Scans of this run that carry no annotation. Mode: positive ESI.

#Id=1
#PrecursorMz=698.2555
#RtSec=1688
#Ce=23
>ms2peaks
369.122 100%
295.103 95%
239.095 63%
221.084 57%
295.124 30%
362.251 29%
592.996 29%
109.128 27%

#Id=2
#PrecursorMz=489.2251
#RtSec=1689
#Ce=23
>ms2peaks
489.225 100%
413.718 7%
309.863 6%
341.375 6%

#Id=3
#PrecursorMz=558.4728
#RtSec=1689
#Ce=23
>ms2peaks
462.087 100%
147.879 87%
505.868 82%
292.294 78%
59.040 76%
279.165 76%
70.053 71%

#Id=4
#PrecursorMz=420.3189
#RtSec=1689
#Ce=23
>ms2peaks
202.066 100%
205.823 53%
281.773 51%
314.913 51%
79.985 45%

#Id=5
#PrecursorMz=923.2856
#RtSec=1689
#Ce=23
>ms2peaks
923.283 100%
317.667 11%
315.784 10%
263.829 10%
165.137 10%
291.889 9%
380.785 9%
614.802 8%

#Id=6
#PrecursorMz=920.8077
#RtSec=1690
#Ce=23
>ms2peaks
215.197 100%
391.425 100%
624.665 93%
351.679 91%
349.283 83%
287.690 83%
275.824 80%

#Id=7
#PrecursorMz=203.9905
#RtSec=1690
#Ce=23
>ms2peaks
203.990 100%
171.828 14%
132.735 14%
74.186 14%
177.283 13%
152.401 13%
95.421 12%
63.215 12%
47.469 12%
112.616 11%
63.429 11%
50.506 11%

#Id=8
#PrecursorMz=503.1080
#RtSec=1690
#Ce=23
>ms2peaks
299.062 100%
415.038 94%
149.045 67%
62.018 30%
281.052 28%
110.992 25%

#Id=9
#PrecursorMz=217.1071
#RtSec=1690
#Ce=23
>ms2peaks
217.107 100%
155.071 19%
161.049 18%
206.124 17%
163.936 17%
201.144 16%
117.879 15%

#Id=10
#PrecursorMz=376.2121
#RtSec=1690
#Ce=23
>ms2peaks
202.066 100%
105.935 56%
105.027 50%
112.079 47%

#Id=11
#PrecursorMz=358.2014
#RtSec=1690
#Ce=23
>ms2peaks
269.289 100%
358.202 97%
338.848 87%

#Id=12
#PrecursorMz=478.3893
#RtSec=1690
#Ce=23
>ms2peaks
276.826 100%
130.172 99%
132.114 98%
250.994 90%
470.503 87%
221.989 85%
337.888 84%

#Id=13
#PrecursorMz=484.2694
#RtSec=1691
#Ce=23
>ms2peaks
484.273 100%
59.810 49%
54.735 47%
269.554 47%
289.615 44%
189.754 43%
56.439 42%
103.748 41%
208.367 41%
85.645 40%
134.945 40%
60.442 40%

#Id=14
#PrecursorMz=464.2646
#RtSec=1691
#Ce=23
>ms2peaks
296.402 100%
178.617 96%
59.241 93%
151.636 90%
51.870 88%
240.831 83%
246.719 82%
112.656 80%
60.220 78%
94.597 78%

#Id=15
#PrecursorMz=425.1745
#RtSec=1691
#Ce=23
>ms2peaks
425.173 100%
158.936 20%
65.018 18%
392.000 18%

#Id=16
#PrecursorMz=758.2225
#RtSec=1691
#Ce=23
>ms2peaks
299.062 100%
429.089 76%
503.107 60%
359.028 40%
415.037 39%
355.070 34%
281.051 33%
239.095 17%
221.084 11%
149.045 11%
167.055 11%
225.043 10%
295.104 10%
341.020 8%
758.219 7%
88.978 5%
402.043 5%
630.355 4%

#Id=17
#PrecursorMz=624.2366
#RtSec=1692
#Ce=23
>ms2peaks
458.345 100%
295.103 88%
369.122 85%
239.095 84%
299.063 75%
128.913 69%
248.728 67%
201.185 66%
298.908 63%
530.029 62%

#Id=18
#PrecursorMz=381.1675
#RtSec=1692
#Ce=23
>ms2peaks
381.167 100%
367.247 5%
112.957 5%
94.941 4%

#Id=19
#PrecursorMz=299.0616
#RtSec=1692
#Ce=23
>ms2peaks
299.061 100%
225.128 59%
133.831 44%
259.216 43%
113.024 42%
116.966 40%
123.992 40%
150.827 39%
139.900 37%

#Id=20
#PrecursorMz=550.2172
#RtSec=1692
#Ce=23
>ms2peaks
71.943 100%
334.848 87%
201.994 82%
321.862 79%
95.065 77%

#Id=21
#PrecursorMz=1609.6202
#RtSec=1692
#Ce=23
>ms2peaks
202.066 100%
782.644 73%
697.409 72%
285.369 67%

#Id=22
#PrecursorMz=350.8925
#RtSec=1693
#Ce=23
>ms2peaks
90.977 100%
282.904 59%
177.550 42%
75.692 39%
108.156 38%
141.740 37%
326.793 37%
58.482 36%
345.509 35%

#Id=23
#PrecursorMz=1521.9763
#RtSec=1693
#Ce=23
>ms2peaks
1521.971 100%
233.715 22%
1150.103 21%
384.863 21%
502.161 19%
345.927 17%

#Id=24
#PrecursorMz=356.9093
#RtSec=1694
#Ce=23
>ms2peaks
53.924 100%
69.247 93%
50.851 91%
103.216 91%
197.662 90%
310.087 87%
54.526 86%
123.179 83%

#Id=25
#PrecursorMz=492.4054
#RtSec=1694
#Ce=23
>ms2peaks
202.066 100%
120.289 60%
306.561 58%
102.903 58%
126.423 57%
148.631 56%
260.492 55%
149.937 54%
194.273 53%
163.690 52%
116.630 51%

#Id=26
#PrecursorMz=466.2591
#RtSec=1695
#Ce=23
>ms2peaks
111.148 100%
65.067 91%
77.017 91%
222.279 91%
120.971 90%

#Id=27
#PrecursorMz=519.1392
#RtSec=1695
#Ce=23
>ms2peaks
299.062 100%
68.061 51%
254.898 50%
461.482 49%
116.140 45%
74.956 44%

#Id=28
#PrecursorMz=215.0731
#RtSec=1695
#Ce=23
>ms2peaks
215.073 100%
57.305 22%
71.130 22%
55.702 21%
74.459 20%
64.187 20%
50.894 19%

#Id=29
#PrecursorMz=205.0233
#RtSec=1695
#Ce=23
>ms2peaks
205.023 100%
88.978 14%
73.941 9%
63.043 8%

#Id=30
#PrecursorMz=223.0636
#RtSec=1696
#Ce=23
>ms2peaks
223.064 100%
60.047 14%
109.128 12%

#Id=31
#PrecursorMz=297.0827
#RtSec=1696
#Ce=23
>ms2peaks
230.823 100%
148.166 90%
191.782 86%
200.762 84%
200.061 80%
117.051 80%
199.915 74%

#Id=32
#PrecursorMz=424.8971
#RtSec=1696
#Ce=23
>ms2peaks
417.331 100%
226.121 96%
365.357 84%
103.998 84%
64.978 80%
353.743 79%
98.873 77%
58.925 73%

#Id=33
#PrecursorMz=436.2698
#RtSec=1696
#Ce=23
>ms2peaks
78.059 100%
227.906 94%
387.814 94%
216.868 89%

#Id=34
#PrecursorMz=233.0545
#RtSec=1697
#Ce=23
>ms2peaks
233.054 100%
88.978 25%
60.941 14%
102.012 11%

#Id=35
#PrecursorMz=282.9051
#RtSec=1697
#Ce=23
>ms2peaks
59.059 100%
60.001 88%
136.950 83%
97.911 77%

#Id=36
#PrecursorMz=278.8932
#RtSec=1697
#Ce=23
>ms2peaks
244.908 100%
112.152 99%
116.078 86%
123.091 82%
150.111 82%

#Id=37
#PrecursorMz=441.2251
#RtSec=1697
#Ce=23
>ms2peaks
441.225 100%
188.794 6%
65.892 5%
135.116 5%
91.120 5%

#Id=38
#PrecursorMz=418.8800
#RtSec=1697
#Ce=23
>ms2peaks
414.345 100%
109.875 96%
67.010 78%

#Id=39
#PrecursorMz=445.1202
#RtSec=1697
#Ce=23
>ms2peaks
359.028 100%
186.808 30%
65.906 28%
189.999 26%

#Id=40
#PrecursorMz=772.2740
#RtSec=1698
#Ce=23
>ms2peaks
88.978 100%
307.723 96%
616.477 93%
295.104 89%
270.254 88%
80.948 83%
613.497 82%
187.987 81%
661.039 81%
457.794 79%
559.361 77%
88.969 76%
131.053 73%

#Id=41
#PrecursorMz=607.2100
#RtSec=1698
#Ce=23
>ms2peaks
447.006 100%
436.072 98%
200.998 98%
336.387 92%
475.536 90%
65.081 88%
321.683 80%

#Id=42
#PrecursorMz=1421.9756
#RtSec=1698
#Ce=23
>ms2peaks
1421.984 100%
483.181 20%
871.327 20%
767.857 18%
505.590 17%
978.278 17%
242.131 17%

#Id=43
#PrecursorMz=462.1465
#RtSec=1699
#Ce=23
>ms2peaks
72.261 100%
82.600 99%
52.654 95%
76.083 92%
188.494 89%
80.648 88%
102.508 85%
101.017 80%

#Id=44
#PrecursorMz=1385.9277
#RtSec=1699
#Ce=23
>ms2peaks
1093.316 100%
869.560 86%
612.148 86%
717.609 84%
428.769 81%
429.052 80%
163.836 79%
715.501 76%

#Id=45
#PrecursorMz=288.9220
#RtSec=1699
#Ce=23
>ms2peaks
220.935 100%
90.977 79%
149.986 32%
245.219 28%
271.212 27%
53.035 24%
57.082 23%

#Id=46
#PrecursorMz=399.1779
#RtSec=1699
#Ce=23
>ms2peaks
399.178 100%
306.687 2%
116.905 2%
391.055 2%
218.048 2%
135.913 2%

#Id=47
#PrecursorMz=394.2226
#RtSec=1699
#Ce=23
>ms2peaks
247.204 100%
106.943 94%
70.057 90%

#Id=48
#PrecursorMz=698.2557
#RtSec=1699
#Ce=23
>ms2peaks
369.123 100%
295.103 81%
239.095 74%
221.083 58%
80.948 42%
271.824 37%
399.411 35%
466.514 33%
170.172 30%
146.969 29%
76.012 28%

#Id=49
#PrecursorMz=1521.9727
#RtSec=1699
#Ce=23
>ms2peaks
203.085 100%
198.523 26%
804.418 24%
1250.848 23%
710.974 23%
202.201 23%
180.590 22%
216.167 21%

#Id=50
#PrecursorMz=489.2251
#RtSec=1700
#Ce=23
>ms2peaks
489.225 100%
418.994 11%
410.353 10%
471.878 8%
64.919 8%

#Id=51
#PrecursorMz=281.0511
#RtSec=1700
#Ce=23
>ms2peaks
281.051 100%
70.947 75%
58.944 63%
74.036 58%

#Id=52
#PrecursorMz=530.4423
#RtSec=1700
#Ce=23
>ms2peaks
416.021 100%
245.903 85%
113.004 83%
242.109 83%
121.870 80%

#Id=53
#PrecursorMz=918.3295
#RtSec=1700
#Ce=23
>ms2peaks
739.481 100%
553.410 89%
884.848 87%
188.191 83%

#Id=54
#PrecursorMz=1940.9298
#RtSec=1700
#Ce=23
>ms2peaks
1081.547 100%
242.592 87%
284.220 83%
433.460 83%
223.113 82%
161.133 79%
1159.074 76%
607.454 75%
202.942 68%
198.597 68%

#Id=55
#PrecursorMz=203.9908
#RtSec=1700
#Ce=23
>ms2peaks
203.990 100%
103.883 13%
155.937 13%

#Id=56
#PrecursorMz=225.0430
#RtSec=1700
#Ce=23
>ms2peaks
225.043 100%
78.915 24%
80.935 23%

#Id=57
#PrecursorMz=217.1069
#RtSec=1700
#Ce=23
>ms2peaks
217.106 100%
155.070 26%
91.032 18%
66.934 17%

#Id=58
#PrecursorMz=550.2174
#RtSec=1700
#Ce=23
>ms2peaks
526.839 100%
167.853 97%
176.967 82%
68.953 78%
518.108 76%
495.161 75%
258.849 67%
60.025 66%

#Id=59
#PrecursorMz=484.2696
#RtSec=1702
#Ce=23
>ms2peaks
484.275 100%
404.264 84%
67.051 79%
304.958 76%
140.102 76%

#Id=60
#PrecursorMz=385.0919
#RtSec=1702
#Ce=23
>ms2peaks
385.091 100%
206.139 17%
206.619 16%
68.845 14%
50.458 14%
53.107 14%
64.172 13%

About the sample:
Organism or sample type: Homo sapiens
Mass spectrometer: Thermo Orbitrap Exploris 240
Study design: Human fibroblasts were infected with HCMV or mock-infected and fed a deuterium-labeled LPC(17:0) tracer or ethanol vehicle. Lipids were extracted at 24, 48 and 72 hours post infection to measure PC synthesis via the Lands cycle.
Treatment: HCMV infection (TB40/E-GFP)
Strain: HFF-hTERT fibroblasts
Material: cultured fibroblast cells
Time: 48 hours post infection
Sample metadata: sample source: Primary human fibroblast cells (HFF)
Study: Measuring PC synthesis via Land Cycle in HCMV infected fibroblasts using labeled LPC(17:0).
